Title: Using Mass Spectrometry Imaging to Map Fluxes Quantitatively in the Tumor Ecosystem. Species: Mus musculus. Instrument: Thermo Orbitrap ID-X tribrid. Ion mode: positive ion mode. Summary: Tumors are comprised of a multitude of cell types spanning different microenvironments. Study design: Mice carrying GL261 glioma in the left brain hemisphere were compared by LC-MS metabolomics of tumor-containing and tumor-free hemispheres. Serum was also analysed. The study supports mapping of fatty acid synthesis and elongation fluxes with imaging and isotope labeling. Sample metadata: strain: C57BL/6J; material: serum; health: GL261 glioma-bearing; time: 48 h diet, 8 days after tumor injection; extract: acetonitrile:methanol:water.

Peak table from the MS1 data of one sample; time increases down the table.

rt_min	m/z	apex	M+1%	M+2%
6.87	120.068	1.4e5	-	-
6.87	280.132	6.6e4	-	-
6.87	176.067	5.4e4	-	-
6.87	177.070	5.4e4	-	-
6.87	281.136	4.7e4	-	-
6.87	298.101	4.1e4	-	-
6.87	216.063	3.9e4	-	-
6.87	238.045	3.7e4	-	-
6.87	178.073	3.4e4	-	-
6.87	179.077	2.9e4	-	-
6.87	300.108	2.9e4	-	-
6.87	299.104	2.8e4	-	-
6.87	157.074	2.4e4	-	-
6.87	301.111	2.4e4	-	-
6.87	365.105	2.0e4	-	-
6.87	138.066	1.9e4	-	-
6.87	111.068	1.7e4	-	-
6.87	180.080	1.7e4	-	-
6.87	156.080	1.7e4	-	-
6.87	219.073	1.3e4	-	-
6.87	156.082	1.1e4	-	-
6.87	318.129	9.8e3	-	-
6.87	482.363	8.5e3	-	-
6.87	221.117	7.3e3	-	-
6.87	164.007	6.9e3	-	-
6.91	178.109	9.8e4	-	-
6.91	161.083	9.6e4	-	-
6.91	234.077	6.2e4	-	-
6.91	178.059	2.8e4	-	-
6.91	236.938	2.6e4	-	-
6.91	101.035	2.4e4	-	-
6.91	276.930	1.7e4	-	-
6.91	314.915	1.6e4	-	-
6.91	210.087	1.3e4	-	-
6.91	75.055	1.2e4	-	-
6.91	220.935	1.1e4	-	-
6.91	198.185	8.4e3	-	-
6.91	123.040	8.0e3	-	-
6.91	663.453	7.4e3	-	-
6.91	121.065	7.4e3	-	-
6.91	193.133	6.5e3	-	-
6.94	227.114	1.5e5	-	-
6.94	228.117	6.2e4	-	-
6.94	190.993	5.2e4	-	-
6.94	229.121	5.0e4	-	-
6.94	135.112	4.1e4	-	-
6.94	230.124	2.9e4	-	-
6.94	106.052	2.0e4	-	-
6.94	119.086	1.9e4	-	-
6.94	249.096	1.6e4	-	-
6.94	133.105	1.5e4	-	-
6.94	191.996	1.4e4	-	-
6.94	254.949	1.1e4	-	-
6.94	139.018	7.2e3	-	-
6.98	200.092	7.8e4	-	-
6.98	220.067	6.6e4	-	-
6.98	214.059	4.8e4	-	-
6.98	103.956	4.6e4	-	-
6.98	201.095	3.5e4	-	-
6.98	159.072	2.2e4	-	-
6.98	176.098	1.9e4	-	-
6.98	150.055	8.8e3	-	-
6.98	168.102	8.0e3	-	-
6.98	96.081	7.7e3	-	-
6.98	246.133	7.5e3	-	-
6.98	83.086	7.3e3	-	-
6.98	209.103	7.1e3	-	-
6.98	360.362	6.5e3	-	-
6.98	144.138	6.3e3	-	-
7.02	163.090	1.0e5	-	-
7.02	114.055	9.6e4	-	-
7.02	180.116	9.2e4	-	-
7.02	86.060	8.0e4	-	-
7.02	71.068	7.7e4	-	-
7.02	115.078	6.0e4	-	-
7.02	133.097	5.1e4	-	-
7.02	164.093	4.2e4	-	-
7.02	158.118	4.2e4	-	-
7.02	181.120	3.9e4	-	-
7.02	96.044	3.6e4	-	-
7.02	72.072	3.6e4	-	-
7.02	141.066	3.6e4	-	-
7.02	284.995	3.1e4	-	-
7.02	130.098	2.3e4	-	-
7.02	158.092	1.5e4	-	-
7.02	73.075	1.2e4	-	-
7.02	278.987	1.2e4	-	-
7.02	142.069	1.1e4	-	-
7.02	197.117	9.3e3	-	-
7.02	220.133	8.1e3	-	-
7.02	172.153	7.3e3	-	-
7.05	374.145	6.6e4	-	-
7.05	375.148	4.6e4	-	-
7.05	377.155	4.2e4	-	-
7.05	376.151	3.5e4	-	-
7.05	378.158	2.4e4	-	-
7.05	176.107	2.4e4	-	-
7.05	380.165	2.3e4	-	-
7.05	235.092	2.0e4	-	-
7.05	122.027	1.5e4	-	-
7.05	379.161	1.3e4	-	-
7.05	195.026	1.1e4	-	-
7.05	131.082	8.7e3	-	-
7.05	142.050	8.3e3	-	-
7.05	400.306	6.9e3	-	-
7.05	155.070	6.9e3	-	-
7.05	153.102	6.6e3	-	-
7.09	151.983	4.8e4	-	-
7.09	244.041	3.5e4	-	-
7.09	242.031	1.4e4	-	-
7.09	182.190	1.3e4	-	-
7.09	146.984	8.3e3	-	-
7.09	157.086	5.9e3	-	-
7.13	820.868	1.4e5	91	-
7.16	416.861	9.5e4	-	-
7.16	98.984	7.7e4	-	-
7.16	116.011	5.3e4	-	-
7.16	770.344	3.1e4	92	-
7.16	654.770	2.9e4	-	-
7.16	157.170	2.5e4	-	-
7.16	196.961	2.4e4	-	-
7.16	133.063	1.8e4	-	-
7.16	514.837	1.7e4	-	-
7.16	433.887	1.5e4	-	-
7.16	556.794	1.5e4	-	-
7.16	204.134	7.7e3	-	-
7.16	153.066	7.3e3	-	-
7.20	142.026	9.4e4	-	-
7.20	353.921	2.3e4	-	-
7.20	438.842	1.7e4	-	-
7.20	218.943	1.2e4	-	-
7.20	414.897	1.0e4	-	-
7.20	88.113	9.5e3	-	-
7.20	573.820	8.7e3	-	-
7.24	256.928	9.9e4	-	-
7.24	358.876	4.1e4	-	-
7.24	476.827	2.5e4	-	-
7.24	122.094	2.5e4	-	-
7.24	379.936	1.2e4	-	-
7.24	120.966	1.1e4	-	-
7.24	129.139	1.0e4	-	-
7.24	120.102	6.9e3	-	-
7.24	676.752	6.8e3	-	-
7.24	283.175	5.9e3	-	-
7.27	166.086	8.0e4	11	-
7.27	396.861	5.0e4	-	-
7.27	418.843	2.2e4	-	-
7.27	338.876	1.4e4	-	-
7.27	498.809	1.1e4	-	-
7.27	299.970	1.1e4	-	-
7.27	536.794	1.1e4	-	-
7.27	378.850	7.1e3	-	-
7.27	163.112	6.5e3	-	-
7.27	121.040	5.4e3	-	-
7.31	176.962	6.8e4	-	-
7.31	278.910	5.3e4	-	-
7.31	316.895	5.3e4	-	-
7.31	456.828	1.2e4	-	-
7.31	478.835	9.2e3	-	-
7.31	193.159	7.6e3	-	-
7.31	280.105	6.6e3	-	-
7.31	195.088	6.4e3	-	-
7.31	208.133	5.3e3	-	-
7.35	118.065	7.5e4	9	-
7.35	380.858	2.7e4	-	-
7.35	356.887	2.7e4	-	-
7.35	122.092	1.4e4	-	-
7.35	240.925	1.2e4	-	-
7.35	181.122	1.1e4	-	-
7.35	394.872	1.0e4	-	-
7.35	149.060	1.0e4	-	-
7.35	236.928	1.0e4	-	-
7.35	156.080	9.5e3	-	-
7.35	198.112	8.2e3	-	-
7.35	85.040	7.9e3	-	-
7.35	135.117	7.8e3	-	-
7.35	185.117	7.2e3	-	-
7.35	153.074	7.1e3	-	-
7.35	278.175	7.0e3	-	-
7.35	167.143	6.9e3	-	-
7.35	239.164	6.6e3	-	-
7.35	144.066	6.5e3	-	-
7.35	237.185	6.3e3	-	-
7.35	140.071	6.3e3	-	-
7.35	434.864	6.2e3	-	-
7.35	146.984	6.2e3	-	-
7.35	243.170	5.5e3	-	-
7.35	124.039	5.4e3	-	-
7.35	125.082	5.3e3	-	-
7.35	175.148	5.2e3	-	-
7.35	335.131	5.2e3	-	-
7.35	280.263	5.1e3	-	-
7.38	316.904	3.2e4	-	-
7.38	338.886	2.7e4	-	-
7.38	254.939	2.6e4	-	-
7.38	276.921	2.1e4	-	-
7.38	133.063	1.8e4	-	-
7.38	440.825	1.4e4	-	-
7.38	151.112	1.2e4	-	-
7.38	394.882	9.9e3	-	-
7.38	127.075	8.0e3	-	-
7.38	334.186	7.4e3	-	-
7.38	168.066	6.7e3	-	-
7.38	134.060	6.6e3	-	-
7.38	147.117	6.2e3	-	-
7.38	167.082	6.1e3	-	-
7.38	119.060	5.8e3	-	-
7.38	100.039	5.2e3	-	-
7.42	239.139	5.8e4	12	-
7.42	300.892	4.3e4	-	-
7.42	203.053	2.2e4	-	-
7.42	360.858	1.6e4	-	-
7.42	97.040	1.3e4	-	-
7.42	156.072	1.2e4	-	-
7.42	316.866	8.8e3	-	-
7.42	107.070	8.0e3	-	-
7.42	121.065	6.2e3	-	-
7.42	89.071	6.1e3	-	-
7.42	147.092	6.0e3	-	-
7.42	142.123	5.8e3	-	-
7.42	108.056	5.1e3	-	-
7.46	170.092	1.4e5	7	-
7.46	156.073	1.4e4	-	-
7.46	147.080	6.4e3	-	-
7.49	89.115	5.4e4	-	-
7.49	287.018	7.8e3	-	-
7.49	253.180	6.7e3	-	-
7.49	133.105	6.6e3	-	-
7.49	176.128	6.6e3	-	-
7.49	165.127	6.1e3	-	-
7.49	257.149	5.5e3	-	-
7.53	142.948	7.6e4	-	-
7.53	262.907	1.6e4	-	-
7.53	298.903	1.6e4	-	-
7.53	322.874	1.1e4	-	-
7.53	173.409	9.7e3	-	-
7.53	158.922	7.6e3	-	-
7.61	156.073	1.8e4	-	-
7.61	144.979	1.5e4	-	-
7.61	117.147	7.0e3	-	-
7.61	246.206	5.6e3	-	-
7.61	277.199	5.4e3	-	-
7.64	220.925	8.7e4	-	-
7.64	178.059	4.8e4	-	-
7.64	164.930	3.6e4	-	-
7.64	242.907	1.8e4	-	-
7.64	113.035	1.7e4	-	-
7.64	236.899	1.2e4	-	-
7.64	112.039	8.6e3	-	-
7.64	327.141	7.9e3	-	-
7.64	182.154	7.7e3	-	-
7.68	223.075	2.2e4	-	-
7.68	265.177	1.9e4	-	-
7.68	200.041	1.9e4	-	-
7.68	360.868	1.6e4	-	-
7.68	399.144	1.5e4	-	-
7.68	110.073	1.5e4	-	-
7.68	84.064	1.3e4	-	-
7.68	156.082	1.0e4	-	-
7.68	367.066	8.3e3	-	-
7.68	180.904	7.4e3	-	-
7.68	184.133	7.0e3	-	-
7.68	96.064	6.6e3	-	-
7.68	246.134	5.3e3	-	-
7.68	174.077	5.2e3	-	-
7.72	276.155	4.4e4	-	-
7.72	292.133	2.5e4	-	-
7.72	156.081	2.2e4	-	-
7.72	139.988	1.7e4	-	-
7.72	278.162	1.7e4	-	-
7.72	277.159	1.7e4	-	-
7.72	207.124	1.4e4	-	-
7.72	261.121	8.5e3	-	-
7.72	206.140	8.1e3	-	-
7.72	117.066	6.9e3	-	-
7.72	132.965	6.4e3	-	-
7.72	245.149	6.1e3	-	-
7.72	105.074	5.6e3	-	-
7.75	234.077	5.8e4	-	-
7.75	291.130	4.7e4	-	-
7.75	232.140	1.9e4	-	-
7.75	355.141	9.6e3	-	-
7.75	250.051	8.5e3	-	-
7.75	128.143	6.6e3	-	-
7.79	372.080	3.3e4	-	-
7.79	82.053	2.4e4	-	-
7.79	156.073	2.3e4	-	-
7.79	483.015	2.1e4	41	42
7.79	373.084	2.1e4	-	-
7.79	392.056	1.7e4	-	-
7.79	353.134	1.4e4	-	-
7.79	354.138	1.1e4	-	-
7.79	393.059	8.8e3	-	-
7.79	395.066	6.3e3	-	-
7.79	210.134	5.1e3	-	-
7.83	429.102	1.6e5	-	-
7.83	449.077	1.1e5	38	7
7.83	430.105	1.1e5	-	-
7.83	370.074	6.8e4	-	-
7.83	431.108	5.9e4	-	-
7.83	451.084	4.1e4	-	-
7.83	432.112	3.7e4	32	-
7.83	371.077	3.4e4	-	-
7.83	452.087	2.7e4	-	-
7.83	157.074	2.4e4	-	-
7.83	111.068	1.8e4	-	-
7.83	298.053	1.6e4	-	-
7.83	453.090	1.4e4	-	-
7.83	374.087	1.2e4	-	-
7.83	431.098	1.2e4	-	-
7.83	454.094	1.0e4	-	-
7.83	165.114	9.8e3	-	-
7.83	393.298	8.4e3	-	-
7.83	177.127	7.1e3	-	-
7.86	180.102	6.2e4	15	-
7.86	156.081	2.2e4	-	-
7.86	471.059	2.0e4	51	-
7.86	337.172	1.6e4	-	-
7.86	488.009	1.0e4	-	-
7.86	473.066	9.6e3	-	-
7.86	465.051	9.5e3	-	-
7.86	102.130	8.9e3	-	-
7.86	338.175	8.8e3	-	-
7.86	212.164	7.7e3	-	-
7.86	122.101	7.4e3	-	-
7.86	157.086	6.4e3	-	-
7.86	85.076	5.9e3	-	-
7.86	202.925	5.0e3	-	-
7.90	144.928	1.4e4	-	-
7.90	242.917	9.6e3	-	-
7.90	186.912	9.2e3	-	-
7.90	148.087	7.2e3	-	-
7.90	146.984	6.7e3	-	-
7.90	340.894	6.5e3	-	-
7.90	142.123	5.6e3	-	-
7.94	128.954	7.4e4	-	-
7.94	354.908	2.1e4	-	-
7.94	283.019	1.4e4	-	-
7.97	161.128	1.8e4	-	-
7.97	298.912	1.2e4	-	-
7.97	376.890	6.3e3	-	-
7.97	251.122	5.6e3	-	-
7.97	90.021	5.5e3	-	-
7.97	335.130	5.5e3	-	-
7.97	243.170	5.3e3	-	-
8.01	220.935	5.6e4	-	-
8.01	276.930	4.6e4	-	-
8.01	278.125	1.7e4	-	-
8.01	180.894	1.3e4	-	-
8.01	318.893	1.2e4	-	-
8.01	184.064	1.1e4	-	-
8.01	280.902	1.1e4	-	-
8.01	236.909	7.3e3	-	-
8.05	164.921	7.4e4	-	-
8.05	198.943	2.9e4	-	-
8.05	284.870	1.1e4	-	-
8.05	354.026	6.4e3	-	-
8.05	121.065	6.4e3	-	-
8.05	229.143	5.9e3	-	-
8.09	142.939	1.6e5	-	-
8.09	70.065	1.0e5	-	-
8.09	262.888	5.1e4	-	-
8.09	106.088	3.8e4	-	-
8.09	278.862	1.5e4	-	-
8.09	220.916	1.5e4	-	-
8.09	158.912	1.5e4	-	-
8.09	382.837	1.4e4	-	-
8.09	144.986	1.3e4	-	-
8.09	454.347	5.3e3	-	-
8.12	137.983	3.5e4	-	-
8.12	257.932	2.3e4	-	-
8.12	252.977	2.1e4	-	-
8.12	242.642	1.5e4	-	-
8.12	277.180	7.0e3	-	-
8.12	400.306	6.3e3	-	-
8.12	132.081	5.9e3	-	-
8.12	150.077	5.7e3	-	-
8.16	258.920	5.0e4	-	-
8.16	115.123	3.9e4	-	-
8.16	318.902	3.1e4	-	-
8.16	314.915	2.2e4	-	-
8.16	248.022	1.6e4	-	-
8.16	313.947	1.6e4	-	-
8.16	163.133	1.5e4	-	-
8.16	133.028	1.4e4	-	-
8.16	663.453	6.1e3	-	-
8.16	537.535	5.6e3	-	-
8.16	163.112	5.3e3	-	-
8.16	225.196	4.6e3	-	-
8.16	107.073	4.4e3	-	-
8.20	253.965	3.3e4	-	-
8.20	73.076	7.8e3	-	-
8.20	147.117	5.7e3	-	-
8.20	336.202	5.2e3	-	-
8.23	508.901	1.3e4	-	-
8.27	176.966	7.4e4	-	-
8.27	176.975	4.1e4	-	-
8.27	308.992	3.6e4	-	-
8.27	599.950	2.2e4	-	-
8.27	352.920	1.9e4	-	-
